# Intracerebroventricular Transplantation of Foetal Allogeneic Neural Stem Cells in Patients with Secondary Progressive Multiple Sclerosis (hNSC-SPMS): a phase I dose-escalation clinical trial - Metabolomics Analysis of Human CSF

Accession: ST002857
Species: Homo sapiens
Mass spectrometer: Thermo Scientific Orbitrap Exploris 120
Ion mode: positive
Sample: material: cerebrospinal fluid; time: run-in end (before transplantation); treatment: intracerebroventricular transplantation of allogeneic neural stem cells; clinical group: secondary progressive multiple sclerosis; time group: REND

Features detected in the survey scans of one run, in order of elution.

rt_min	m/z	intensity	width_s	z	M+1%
2.29	840.1579	5.4e4	3	1	66
2.29	563.0901	8.1e5	1	1	43
2.29	316.2248	6.2e5	2	1	16
2.29	294.2428	3.2e5	1	1	15
2.29	391.0912	3.2e5	1	-	-
2.29	558.1347	3.0e5	1	-	-
2.29	327.2143	2.8e5	2	1	17
2.29	195.1016	2.2e5	1	-	-
2.29	135.0030	2.1e5	1	-	-
2.29	186.1852	4.6e5	1	-	-
2.29	350.3054	1.7e5	1	1	18
2.29	199.1693	1.4e5	1	-	-
2.29	523.0977	1.2e5	1	-	-
2.29	111.5221	7.1e4	7	-	-
2.30	465.1100	8.1e5	1	1	34
2.30	429.0888	7.1e5	1	1	29
2.30	110.5219	3.5e5	7	-	-
2.30	182.0093	3.3e5	1	-	-
2.30	299.0617	1.8e5	1	-	-
2.30	205.0171	9.9e4	4	-	-
2.30	89.0084	4.3e4	7	-	-
2.30	509.0740	2.3e5	2	1	36
2.30	491.0854	1.0e5	1	-	-
2.30	260.0182	1.0e5	1	-	-
2.30	225.0429	8.9e4	2	-	-
2.30	857.1857	8.5e4	2	1	83
2.30	248.0589	6.5e4	2	-	-
2.30	280.5313	5.3e4	1	-	-
2.30	163.9905	5.3e4	6	-	-
2.31	315.0930	2.0e5	1	-	-
2.31	355.0699	2.0e5	2	1	17
2.31	503.0660	1.1e5	1	-	-
2.31	373.0806	5.6e4	2	-	-
2.31	695.4575	5.1e4	5	-	-
2.31	295.2268	4.6e4	2	-	-
2.31	276.1594	7.8e5	1	-	-
2.31	74.0964	5.6e5	2	-	-
2.31	347.1829	2.5e5	1	-	-
2.31	473.0399	1.8e5	1	1	28
2.31	451.0578	9.8e4	1	-	-
2.31	912.1979	8.5e4	5	1	76
2.31	691.0442	7.8e4	1	-	-
2.31	372.8818	7.2e4	5	-	-
2.31	317.2089	6.5e4	1	-	-
2.31	852.2302	4.9e4	2	1	86
2.31	332.2219	4.8e4	1	-	-
2.32	406.2928	1.6e5	2	1	22
2.32	90.0085	7.8e4	5	-	-
2.32	610.1847	7.7e4	6	1	46
2.32	440.8693	7.3e4	5	-	-
2.32	859.1844	6.5e4	2	-	-
2.32	289.1411	3.3e5	1	-	-
2.32	99.0138	8.1e4	3	-	-
2.32	670.9385	4.8e4	5	-	-
2.32	480.1573	4.3e4	1	-	-
2.33	485.1128	2.9e5	1	1	31
2.33	357.0492	1.6e5	2	1	18
2.33	404.2772	1.4e5	2	1	24
2.33	359.2405	1.3e5	1	-	-
2.33	304.2247	8.8e4	1	-	-
2.33	364.2846	7.0e4	1	-	-
2.34	407.1830	5.2e5	1	-	-
2.34	429.0888	4.9e5	1	-	-
2.34	251.1278	1.5e5	1	-	-
2.34	368.3159	1.0e5	2	-	-
2.34	336.2510	4.8e4	2	-	-
2.34	390.2979	4.0e5	5	1	24
2.34	178.0685	2.0e5	1	-	-
2.34	124.0871	2.0e5	1	-	-
2.34	277.2373	9.5e4	1	-	-
2.34	393.2611	8.3e4	5	1	28
2.34	381.2612	8.0e4	1	-	-
2.34	692.1566	5.4e4	3	-	-
2.34	361.5581	4.4e4	2	-	-
2.34	628.1952	5.2e5	2	1	51
2.34	309.2060	2.9e5	1	-	-
2.34	319.2244	1.5e5	1	-	-
2.34	300.2226	1.2e5	1	-	-
2.34	709.0914	5.3e4	4	-	-
2.34	297.2424	4.3e4	2	-	-
2.35	442.2589	4.4e5	1	1	25
2.35	397.2010	3.4e5	1	-	-
2.35	440.2432	1.5e5	1	-	-
2.35	198.1852	1.4e5	1	-	-
2.35	255.1930	1.3e5	1	-	-
2.35	263.1278	1.1e5	1	-	-
2.35	435.1569	8.7e4	1	-	-
2.35	332.3313	8.2e4	6	-	-
2.35	320.2560	4.5e5	2	1	21
2.35	280.2635	3.1e5	2	1	21
2.35	644.1902	2.6e5	2	1	54
2.35	388.2823	2.6e5	1	-	-
2.35	649.1455	1.3e5	2	1	66
2.35	366.3003	1.1e5	1	-	-
2.35	595.1373	9.9e4	2	1	49
2.35	717.1326	8.4e4	2	1	39
2.35	647.4164	4.7e4	6	1	42
2.36	209.1536	5.7e5	1	-	-
2.36	387.2718	2.1e5	1	1	18
2.36	382.3164	5.5e4	2	-	-
